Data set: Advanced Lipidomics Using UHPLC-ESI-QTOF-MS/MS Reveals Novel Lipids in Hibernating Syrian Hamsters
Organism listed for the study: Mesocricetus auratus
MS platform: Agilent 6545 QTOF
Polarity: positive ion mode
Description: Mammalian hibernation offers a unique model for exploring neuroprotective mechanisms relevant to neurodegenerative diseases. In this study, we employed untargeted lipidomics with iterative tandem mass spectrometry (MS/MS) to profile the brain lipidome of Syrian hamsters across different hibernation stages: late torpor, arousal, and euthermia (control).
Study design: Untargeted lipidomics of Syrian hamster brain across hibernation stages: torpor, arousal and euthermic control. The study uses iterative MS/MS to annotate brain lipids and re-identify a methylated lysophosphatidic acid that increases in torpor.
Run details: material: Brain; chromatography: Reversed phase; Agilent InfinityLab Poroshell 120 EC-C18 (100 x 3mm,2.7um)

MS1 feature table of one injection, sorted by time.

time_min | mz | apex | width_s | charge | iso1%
4.06 | 776.5384 | 3.7e2 | 21 | - | -
4.08 | 826.5214 | 4.6e2 | 8 | - | -
4.08 | 854.5151 | 4.1e2 | 36 | - | -
4.08 | 601.4701 | 4.0e2 | 43 | - | -
4.08 | 198.9925 | 3.3e2 | 10 | - | -
4.08 | 907.5734 | 3.0e2 | 17 | - | -
4.08 | 152.1063 | 2.9e2 | 17 | - | -
4.11 | 455.3344 | 1.2e3 | 6 | - | -
4.11 | 888.5585 | 8.5e2 | 8 | - | -
4.11 | 848.5282 | 8.0e2 | 27 | - | -
4.11 | 820.5348 | 4.4e2 | 18 | - | -
4.11 | 294.2062 | 3.5e2 | 61 | - | -
4.11 | 788.6102 | 2.4e2 | 14 | - | -
4.13 | 579.4353 | 6.9e2 | 7 | - | -
4.13 | 377.3303 | 5.2e2 | 31 | - | -
4.13 | 213.0088 | 4.1e2 | 18 | - | -
4.13 | 670.5742 | 4.0e2 | 21 | - | -
4.13 | 796.5281 | 3.7e2 | 10 | - | -
4.13 | 286.2313 | 3.2e2 | 13 | - | -
4.15 | 385.3782 | 8.9e2 | 48 | - | -
4.15 | 870.5475 | 7.6e2 | 18 | - | -
4.15 | 760.5118 | 7.3e2 | 24 | - | -
4.15 | 702.5353 | 4.9e2 | 72 | - | -
4.15 | 847.5179 | 4.8e2 | 15 | - | -
4.15 | 815.5259 | 3.2e2 | 8 | - | -
4.15 | 804.5718 | 2.9e2 | 13 | - | -
4.18 | 382.4403 | 8.0e2 | 36 | - | -
4.18 | 569.4161 | 6.3e2 | 11 | - | -
4.18 | 282.2787 | 4.3e2 | 8 | - | -
4.18 | 506.3888 | 4.1e2 | 59 | - | -
4.18 | 849.5299 | 3.9e2 | 25 | - | -
4.18 | 178.1228 | 3.6e2 | 11 | - | -
4.18 | 585.4761 | 3.5e2 | 19 | - | -
4.18 | 770.4955 | 2.9e2 | 8 | - | -
4.20 | 608.4280 | 1.2e3 | 6 | - | -
4.20 | 459.3443 | 9.9e2 | 10 | - | -
4.20 | 559.4306 | 5.6e2 | 15 | - | -
4.20 | 539.1449 | 3.7e2 | 6 | - | -
4.20 | 681.4954 | 3.7e2 | 14 | - | -
4.20 | 242.2853 | 2.8e2 | 23 | - | -
4.22 | 552.4008 | 8.6e2 | 6 | - | -
4.22 | 475.3877 | 7.4e2 | 7 | - | -
4.22 | 571.4309 | 5.4e2 | 43 | - | -
4.22 | 653.4740 | 5.4e2 | 15 | - | -
4.22 | 395.3567 | 5.2e2 | 12 | - | -
4.22 | 573.4580 | 5.0e2 | 22 | - | -
4.22 | 796.5122 | 4.6e2 | 17 | - | -
4.25 | 828.5040 | 7.0e2 | 11 | 1 | 56
4.25 | 672.5238 | 4.6e2 | 34 | - | -
4.25 | 316.2339 | 3.8e2 | 36 | - | -
4.25 | 882.6168 | 3.5e2 | 12 | - | -
4.25 | 616.4628 | 2.8e2 | 14 | - | -
4.25 | 383.4430 | 2.7e2 | 7 | - | -
4.25 | 130.0862 | 2.7e2 | 15 | - | -
4.27 | 669.5741 | 4.4e2 | 22 | - | -
4.27 | 341.3968 | 4.4e2 | 29 | - | -
4.27 | 603.4611 | 4.2e2 | 10 | - | -
4.27 | 172.1148 | 3.9e2 | 18 | - | -
4.27 | 333.3339 | 3.8e2 | 35 | - | -
4.27 | 842.5497 | 3.3e2 | 11 | - | -
4.27 | 774.5278 | 3.1e2 | 20 | - | -
4.29 | 547.4319 | 1.1e3 | 8 | - | -
4.29 | 511.3592 | 1.0e3 | 7 | - | -
4.29 | 479.3348 | 7.8e2 | 8 | - | -
4.29 | 573.4118 | 6.5e2 | 7 | - | -
4.29 | 578.4160 | 6.1e2 | 6 | - | -
4.29 | 845.5643 | 4.6e2 | 10 | - | -
4.29 | 850.6239 | 4.6e2 | 9 | - | -
4.29 | 739.5441 | 4.6e2 | 54 | - | -
4.29 | 753.5265 | 4.4e2 | 7 | - | -
4.29 | 167.1540 | 3.8e2 | 25 | - | -
4.29 | 384.2970 | 3.8e2 | 16 | - | -
4.29 | 761.5320 | 3.3e2 | 8 | - | -
4.32 | 372.3468 | 1.7e3 | 6 | - | -
4.32 | 456.3681 | 1.4e3 | 6 | - | -
4.32 | 739.6047 | 1.2e3 | 11 | 1 | 49
4.32 | 735.5240 | 8.2e2 | 9 | 1 | 62
4.32 | 810.5264 | 8.1e2 | 16 | 1 | 61
4.32 | 279.1588 | 6.7e2 | 11 | - | -
4.32 | 831.5515 | 6.3e2 | 21 | - | -
4.32 | 188.9681 | 6.1e2 | 31 | - | -
4.32 | 751.5222 | 4.2e2 | 14 | - | -
4.32 | 755.5385 | 3.9e2 | 28 | - | -
4.32 | 230.9574 | 3.6e2 | 11 | - | -
4.32 | 861.5631 | 3.5e2 | 12 | - | -
4.32 | 868.5352 | 3.0e2 | 10 | - | -
4.32 | 844.6041 | 2.9e2 | 9 | - | -
4.34 | 805.5397 | 1.4e3 | 5 | - | -
4.34 | 340.3933 | 1.1e3 | 57 | - | -
4.34 | 457.2863 | 8.8e2 | 8 | - | -
4.34 | 866.6191 | 5.9e2 | 12 | 1 | 85
4.34 | 515.4056 | 5.9e2 | 11 | - | -
4.34 | 835.5853 | 5.8e2 | 48 | - | -
4.34 | 701.5625 | 5.7e2 | 11 | - | -
4.34 | 817.5751 | 5.7e2 | 11 | - | -
4.34 | 182.1651 | 4.9e2 | 122 | - | -
4.34 | 577.4689 | 4.8e2 | 5 | - | -
4.34 | 838.5495 | 4.3e2 | 32 | 1 | 61
4.34 | 723.5509 | 4.2e2 | 9 | - | -
4.34 | 259.1884 | 3.5e2 | 12 | - | -
4.34 | 797.5505 | 3.3e2 | 13 | - | -
4.36 | 397.2710 | 1.8e3 | 11 | 1 | 29
4.36 | 472.4101 | 1.2e3 | 8 | - | -
4.36 | 874.5805 | 1.1e3 | 8 | 1 | 48
4.36 | 429.2887 | 1.0e3 | 13 | - | -
4.36 | 761.5426 | 9.1e2 | 8 | 1 | 57
4.36 | 600.4710 | 7.4e2 | 133 | 1 | 63
4.36 | 733.5125 | 7.3e2 | 5 | - | -
4.36 | 777.5412 | 5.7e2 | 17 | 1 | 68
4.36 | 557.4465 | 5.0e2 | 94 | - | -
4.36 | 827.5541 | 4.2e2 | 12 | - | -
4.36 | 898.5793 | 3.2e2 | 14 | - | -
4.36 | 479.4056 | 2.6e2 | 8 | - | -
4.38 | 383.3296 | 1.5e3 | 9 | 1 | 28
4.38 | 443.3046 | 1.4e3 | 9 | 1 | 25
4.38 | 846.5958 | 9.2e2 | 8 | - | -
4.38 | 848.6075 | 7.8e2 | 7 | - | -
4.38 | 685.5695 | 7.5e2 | 20 | - | -
4.38 | 626.5456 | 7.0e2 | 5 | - | -
4.38 | 481.3986 | 6.5e2 | 8 | - | -
4.38 | 725.5646 | 6.4e2 | 15 | - | -
4.38 | 594.4360 | 5.8e2 | 7 | - | -
4.38 | 728.5853 | 5.6e2 | 50 | - | -
4.38 | 864.6082 | 5.5e2 | 22 | - | -
4.38 | 104.9921 | 5.4e2 | 9 | - | -
4.38 | 711.5870 | 5.4e2 | 30 | 1 | 61
4.38 | 164.9267 | 4.9e2 | 26 | - | -
4.38 | 741.5608 | 4.9e2 | 30 | - | -
4.38 | 850.5772 | 4.2e2 | 29 | - | -
4.38 | 415.2743 | 4.1e2 | 22 | - | -
4.38 | 428.3785 | 3.9e2 | 15 | - | -
4.40 | 459.3944 | 1.7e3 | 5 | - | -
4.40 | 369.3835 | 1.3e3 | 72 | - | -
4.40 | 437.3523 | 9.5e2 | 11 | - | -
4.40 | 429.3703 | 9.3e2 | 27 | - | -
4.40 | 761.5776 | 8.8e2 | 8 | - | -
4.40 | 745.5850 | 8.7e2 | 8 | - | -
4.40 | 832.5339 | 8.3e2 | 47 | 1 | 51
4.40 | 650.5470 | 7.4e2 | 12 | - | -
4.40 | 615.4895 | 5.9e2 | 29 | - | -
4.40 | 722.5100 | 5.8e2 | 91 | - | -
4.40 | 727.5815 | 5.2e2 | 30 | - | -
4.40 | 838.5320 | 5.0e2 | 6 | - | -
4.40 | 812.5069 | 4.8e2 | 12 | - | -
4.40 | 425.3672 | 4.6e2 | 164 | - | -
4.40 | 488.3934 | 4.4e2 | 13 | - | -
4.40 | 148.9538 | 4.2e2 | 28 | - | -
4.40 | 683.5559 | 4.1e2 | 13 | - | -
4.40 | 782.5486 | 3.9e2 | 15 | - | -
4.40 | 242.2841 | 3.6e2 | 13 | - | -
4.40 | 700.5505 | 3.1e2 | 19 | - | -
4.43 | 393.2959 | 6.3e2 | 71 | - | -
4.43 | 658.5097 | 6.2e2 | 119 | - | -
4.43 | 529.4230 | 5.9e2 | 12 | - | -
4.43 | 439.3820 | 5.8e2 | 85 | - | -
4.43 | 668.5578 | 5.5e2 | 12 | - | -
4.43 | 709.5712 | 5.2e2 | 31 | - | -
4.43 | 456.2845 | 3.6e2 | 31 | - | -
4.43 | 575.4632 | 3.4e2 | 6 | - | -
4.45 | 439.2974 | 7.2e2 | 5 | - | -
4.45 | 370.4315 | 5.1e2 | 49 | - | -
4.45 | 388.3416 | 3.3e2 | 15 | - | -
4.45 | 615.4549 | 3.2e2 | 15 | - | -
4.47 | 622.4439 | 1.1e3 | 4 | - | -
4.47 | 856.5652 | 8.4e2 | 16 | 1 | 57
4.47 | 743.5693 | 6.3e2 | 16 | 1 | 53
4.47 | 377.3288 | 4.0e2 | 55 | - | -
4.47 | 196.1811 | 3.7e2 | 15 | - | -
4.47 | 904.6899 | 3.5e2 | 18 | - | -
4.47 | 312.3628 | 3.4e2 | 24 | - | -
4.49 | 614.4836 | 9.0e2 | 135 | - | -
4.49 | 822.5970 | 6.5e2 | 11 | 1 | 50
4.49 | 413.2663 | 6.4e2 | 27 | - | -
4.49 | 543.4354 | 6.4e2 | 16 | - | -
4.49 | 837.6023 | 5.6e2 | 45 | - | -
4.49 | 571.4612 | 5.3e2 | 136 | - | -
4.49 | 350.3260 | 5.1e2 | 45 | - | -
4.49 | 370.3866 | 3.8e2 | 37 | - | -
4.49 | 558.4251 | 3.7e2 | 19 | - | -
4.49 | 178.1232 | 3.3e2 | 19 | - | -
4.51 | 852.5942 | 1.1e3 | 6 | - | -
4.51 | 795.5877 | 9.0e2 | 29 | - | -
4.51 | 385.3778 | 6.6e2 | 46 | - | -
4.51 | 860.5960 | 5.2e2 | 19 | - | -
4.51 | 804.5337 | 5.2e2 | 30 | - | -
4.51 | 822.5364 | 3.4e2 | 8 | - | -
4.51 | 457.4115 | 3.3e2 | 8 | - | -
4.51 | 279.1582 | 3.3e2 | 10 | - | -
4.51 | 234.1855 | 2.8e2 | 12 | - | -
4.54 | 472.4102 | 1.7e3 | 8 | - | -
4.54 | 450.3410 | 1.1e3 | 66 | - | -
4.54 | 814.5225 | 1.1e3 | 11 | 1 | 41
4.54 | 759.5305 | 5.6e2 | 14 | - | -
4.54 | 513.4205 | 5.2e2 | 89 | - | -
4.54 | 758.5397 | 3.9e2 | 13 | - | -
4.54 | 287.2080 | 3.3e2 | 7 | - | -
4.54 | 333.3340 | 3.2e2 | 20 | - | -
4.56 | 836.5976 | 1.1e3 | 24 | - | -
4.56 | 567.4357 | 8.6e2 | 7 | - | -
4.56 | 824.5198 | 5.4e2 | 34 | - | -
4.56 | 854.5168 | 3.8e2 | 20 | - | -
4.56 | 816.6391 | 3.6e2 | 17 | - | -
4.56 | 762.5249 | 2.7e2 | 7 | - | -
4.58 | 858.5822 | 8.0e2 | 22 | 1 | 76
4.58 | 770.5309 | 6.7e2 | 29 | - | -
4.58 | 772.6124 | 5.9e2 | 18 | - | -
4.58 | 840.5394 | 4.7e2 | 14 | - | -
4.58 | 842.5880 | 4.7e2 | 35 | - | -
4.58 | 435.3768 | 3.8e2 | 29 | - | -
4.58 | 799.5306 | 3.1e2 | 13 | - | -
4.61 | 441.3344 | 1.4e3 | 10 | - | -
4.61 | 442.3372 | 9.6e2 | 26 | - | -
4.61 | 478.3705 | 4.3e2 | 15 | - | -
4.61 | 776.5060 | 4.3e2 | 24 | - | -
4.61 | 564.3579 | 4.2e2 | 11 | - | -
4.61 | 794.5147 | 3.9e2 | 13 | - | -
4.61 | 856.5319 | 3.8e2 | 10 | - | -
4.61 | 384.2952 | 3.2e2 | 25 | - | -
4.63 | 767.5734 | 7.7e2 | 46 | 1 | 48
4.63 | 327.2013 | 4.4e2 | 68 | - | -
4.63 | 214.2534 | 4.3e2 | 26 | - | -
4.63 | 506.3893 | 4.2e2 | 35 | - | -
4.63 | 784.5732 | 3.9e2 | 34 | - | -
4.63 | 701.4736 | 3.6e2 | 22 | - | -
4.63 | 102.0912 | 2.9e2 | 15 | - | -
4.63 | 801.5405 | 2.5e2 | 16 | - | -
4.65 | 403.3579 | 1.6e3 | 6 | - | -
4.65 | 816.5385 | 1.1e3 | 15 | 1 | 51
4.65 | 391.3503 | 5.0e2 | 128 | - | -
4.65 | 188.9673 | 4.1e2 | 6 | - | -
4.65 | 838.5221 | 4.1e2 | 15 | - | -
4.65 | 601.4775 | 3.3e2 | 15 | - | -
4.65 | 664.4543 | 2.5e2 | 13 | - | -
4.68 | 786.5280 | 1.3e3 | 23 | 1 | 51
4.68 | 785.5446 | 4.1e2 | 11 | - | -
4.70 | 798.5280 | 6.7e2 | 14 | - | -
4.70 | 820.5310 | 6.4e2 | 18 | - | -
4.70 | 826.5219 | 6.2e2 | 31 | - | -
4.70 | 140.1255 | 5.1e2 | 15 | - | -
4.70 | 732.5134 | 4.0e2 | 18 | - | -
4.70 | 745.4870 | 3.4e2 | 8 | - | -
4.72 | 419.3151 | 1.3e3 | 48 | - | -
4.72 | 523.3992 | 1.1e3 | 6 | - | -
4.72 | 684.5614 | 8.2e2 | 14 | - | -
4.72 | 782.5606 | 5.1e2 | 23 | - | -
4.72 | 395.3554 | 4.2e2 | 14 | - | -
4.72 | 825.5215 | 3.9e2 | 7 | - | -
4.72 | 723.5498 | 3.8e2 | 21 | - | -
4.72 | 755.5779 | 3.3e2 | 8 | - | -
4.75 | 443.3478 | 9.1e2 | 8 | - | -
4.75 | 796.5118 | 7.1e2 | 18 | - | -
4.75 | 756.5536 | 6.4e2 | 11 | 1 | 71
4.75 | 768.5791 | 5.0e2 | 7 | - | -
4.75 | 100.0755 | 4.8e2 | 11 | - | -
4.77 | 779.5552 | 1.7e3 | 20 | 1 | 52
4.77 | 441.3335 | 1.6e3 | 6 | - | -
4.77 | 477.4028 | 6.0e2 | 12 | - | -
4.77 | 573.4629 | 5.8e2 | 8 | - | -
4.77 | 640.5345 | 5.7e2 | 34 | - | -
4.77 | 812.5407 | 4.8e2 | 13 | - | -
4.77 | 769.5914 | 4.3e2 | 41 | - | -
4.77 | 116.1432 | 3.1e2 | 13 | - | -
4.77 | 198.9927 | 2.9e2 | 24 | - | -
4.80 | 385.3459 | 1.3e3 | 11 | - | -
4.80 | 575.5023 | 9.8e2 | 13 | - | -
4.80 | 704.5182 | 7.9e2 | 10 | - | -
4.80 | 802.5229 | 5.8e2 | 37 | - | -
4.80 | 729.5003 | 5.8e2 | 31 | 1 | 64
4.80 | 155.1536 | 3.9e2 | 16 | - | -
4.80 | 727.4875 | 3.6e2 | 15 | - | -
4.80 | 733.5195 | 3.4e2 | 14 | - | -
4.80 | 687.4803 | 2.9e2 | 11 | - | -
4.82 | 367.3349 | 1.6e3 | 11 | - | -
4.82 | 612.1632 | 1.5e3 | 7 | 1 | 46
4.82 | 838.5573 | 6.7e2 | 30 | 1 | 54
4.82 | 689.4980 | 4.0e2 | 26 | - | -
4.82 | 196.1804 | 3.3e2 | 22 | - | -
4.84 | 805.5704 | 8.5e2 | 10 | - | -
4.84 | 596.5087 | 8.1e2 | 8 | - | -
4.84 | 167.1541 | 4.0e2 | 30 | - | -
4.84 | 717.5091 | 3.8e2 | 12 | - | -
4.84 | 705.5347 | 3.6e2 | 11 | - | -
4.84 | 400.3499 | 3.4e2 | 8 | - | -
4.86 | 789.5735 | 1.6e3 | 8 | - | -
4.86 | 401.3422 | 1.3e3 | 12 | - | -
4.86 | 730.5367 | 6.4e2 | 18 | 1 | 51
4.86 | 529.4215 | 4.4e2 | 37 | - | -
4.86 | 420.3191 | 4.3e2 | 39 | - | -
4.86 | 585.4789 | 3.5e2 | 8 | - | -
4.88 | 555.4025 | 1.3e3 | 5 | - | -
4.88 | 703.4909 | 1.2e3 | 20 | - | -
4.88 | 601.5178 | 6.5e2 | 24 | - | -
4.88 | 433.3317 | 4.6e2 | 9 | - | -
4.88 | 685.5693 | 3.6e2 | 31 | - | -
4.88 | 172.1145 | 3.6e2 | 9 | - | -
4.88 | 718.5295 | 3.0e2 | 6 | - | -
4.90 | 781.5577 | 1.0e3 | 17 | - | -
4.90 | 783.5712 | 8.0e2 | 31 | - | -
4.90 | 415.3201 | 6.7e2 | 5 | - | -
4.90 | 236.1267 | 3.6e2 | 17 | - | -
4.93 | 817.5748 | 5.8e2 | 46 | - | -
4.93 | 162.1121 | 3.5e2 | 18 | - | -
4.95 | 477.3683 | 1.1e3 | 45 | - | -
4.95 | 787.5584 | 9.0e2 | 9 | 1 | 61
4.95 | 552.4833 | 8.9e2 | 8 | - | -
4.95 | 880.5652 | 4.1e2 | 9 | - | -
4.95 | 822.5965 | 3.5e2 | 18 | - | -
4.97 | 157.1698 | 5.9e2 | 206 | - | -
4.97 | 806.5872 | 4.1e2 | 8 | - | -
4.97 | 176.1398 | 3.7e2 | 6 | - | -
4.99 | 456.2846 | 3.5e2 | 15 | - | -
5.01 | 508.4575 | 1.1e3 | 7 | - | -
5.01 | 1086.0453 | 8.6e2 | 5 | 2 | 112
5.03 | 824.5774 | 9.1e2 | 9 | 1 | 52
5.03 | 840.5688 | 5.3e2 | 49 | 1 | 78
5.03 | 182.1654 | 4.5e2 | 18 | - | -
5.03 | 573.4621 | 3.2e2 | 16 | - | -
5.05 | 1076.0318 | 1.6e3 | 6 | 2 | 128
5.05 | 602.5115 | 1.4e3 | 6 | 1 | 31
5.05 | 618.5064 | 1.2e3 | 9 | - | -
5.05 | 1098.0155 | 1.2e3 | 6 | 2 | 144
5.05 | 1109.0064 | 1.2e3 | 5 | 2 | 119
5.05 | 1119.9973 | 9.9e2 | 6 | 2 | 107
5.05 | 140.1260 | 6.2e2 | 54 | - | -
5.05 | 544.5075 | 3.9e2 | 5 | - | -
5.05 | 734.5307 | 3.6e2 | 7 | - | -
5.05 | 564.3598 | 3.6e2 | 10 | - | -
5.05 | 601.4761 | 3.4e2 | 26 | - | -
5.05 | 112.1114 | 3.3e2 | 9 | - | -
5.05 | 716.5191 | 3.2e2 | 7 | - | -
5.07 | 836.6025 | 3.5e2 | 9 | - | -
5.07 | 808.5844 | 3.4e2 | 7 | - | -
5.07 | 853.6308 | 3.3e2 | 7 | - | -
5.07 | 557.4483 | 3.0e2 | 10 | - | -
5.09 | 562.5189 | 8.9e2 | 9 | 1 | 55
5.09 | 478.3709 | 4.7e2 | 18 | - | -
5.11 | 464.4305 | 1.1e3 | 8 | - | -
5.11 | 423.3376 | 9.2e2 | 19 | - | -
5.13 | 619.5139 | 1.0e3 | 11 | 1 | 59
5.13 | 834.5865 | 4.7e2 | 11 | - | -
5.13 | 788.5522 | 3.3e2 | 7 | - | -
5.13 | 396.3072 | 2.7e2 | 11 | - | -
5.15 | 621.4833 | 1.2e3 | 6 | 1 | 59
5.15 | 822.5551 | 4.8e2 | 28 | 1 | 81
5.15 | 585.4781 | 3.0e2 | 11 | - | -
5.17 | 578.5144 | 9.2e2 | 11 | 1 | 42
5.17 | 780.5154 | 4.3e2 | 14 | - | -
5.17 | 431.3929 | 3.7e2 | 11 | - | -
5.17 | 723.5521 | 3.2e2 | 7 | - | -
5.19 | 880.5642 | 4.4e2 | 8 | - | -
5.19 | 178.1233 | 3.8e2 | 24 | - | -
5.19 | 435.2660 | 3.5e2 | 7 | - | -
5.19 | 842.5903 | 2.5e2 | 8 | - | -
5.21 | 876.6433 | 6.0e2 | 8 | - | -
5.21 | 896.5598 | 5.9e2 | 28 | - | -
5.21 | 791.5938 | 4.4e2 | 12 | - | -
5.21 | 165.0553 | 4.2e2 | 14 | - | -
5.21 | 811.5564 | 4.1e2 | 5 | - | -
5.21 | 400.3439 | 3.7e2 | 8 | - | -
5.23 | 420.4050 | 5.9e2 | 13 | - | -
5.23 | 758.5647 | 5.2e2 | 25 | - | -
5.23 | 791.5840 | 3.9e2 | 13 | - | -
5.23 | 860.6482 | 3.8e2 | 6 | - | -
5.24 | 461.4301 | 6.2e2 | 17 | - | -
5.24 | 488.3945 | 4.6e2 | 36 | - | -
5.24 | 287.2079 | 3.5e2 | 25 | - | -
5.24 | 285.3338 | 2.8e2 | 6 | - | -
5.24 | 333.3346 | 2.8e2 | 15 | - | -
5.26 | 750.5265 | 8.2e2 | 8 | - | -
5.26 | 805.6069 | 5.2e2 | 6 | - | -
5.26 | 429.3725 | 4.2e2 | 23 | - | -
5.26 | 672.5248 | 2.7e2 | 9 | - | -
5.28 | 557.4459 | 4.8e2 | 18 | - | -
5.28 | 756.5163 | 3.1e2 | 8 | - | -
5.28 | 825.5765 | 2.9e2 | 8 | - | -
5.28 | 506.3965 | 2.9e2 | 8 | - | -
5.30 | 832.6159 | 1.1e3 | 17 | 1 | 57
5.30 | 734.5325 | 4.4e2 | 6 | - | -
5.30 | 405.3685 | 3.2e2 | 17 | - | -
5.32 | 788.5435 | 7.4e2 | 18 | 1 | 48
5.32 | 716.5216 | 4.5e2 | 10 | - | -
5.32 | 743.5399 | 3.1e2 | 9 | - | -
5.35 | 796.5460 | 1.6e3 | 16 | 1 | 43
5.35 | 790.5893 | 6.9e2 | 33 | - | -
5.35 | 198.9929 | 3.5e2 | 20 | - | -
5.39 | 742.5385 | 6.6e2 | 10 | - | -
5.39 | 782.5307 | 4.5e2 | 11 | - | -
5.39 | 731.5099 | 4.0e2 | 69 | - | -
5.39 | 463.3169 | 3.8e2 | 11 | - | -
5.39 | 453.3985 | 2.9e2 | 23 | - | -
5.41 | 760.5486 | 1.3e3 | 15 | - | -
5.41 | 425.3653 | 4.3e2 | 32 | - | -
5.41 | 456.2854 | 2.7e2 | 21 | - | -
5.43 | 804.5360 | 6.1e2 | 38 | 1 | 53
5.43 | 631.4837 | 5.8e2 | 7 | - | -
5.43 | 846.5853 | 5.6e2 | 21 | - | -
5.43 | 732.5166 | 5.2e2 | 17 | - | -
5.43 | 457.3202 | 3.8e2 | 12 | - | -
5.43 | 715.5112 | 3.7e2 | 10 | - | -
5.43 | 558.4235 | 3.3e2 | 14 | - | -
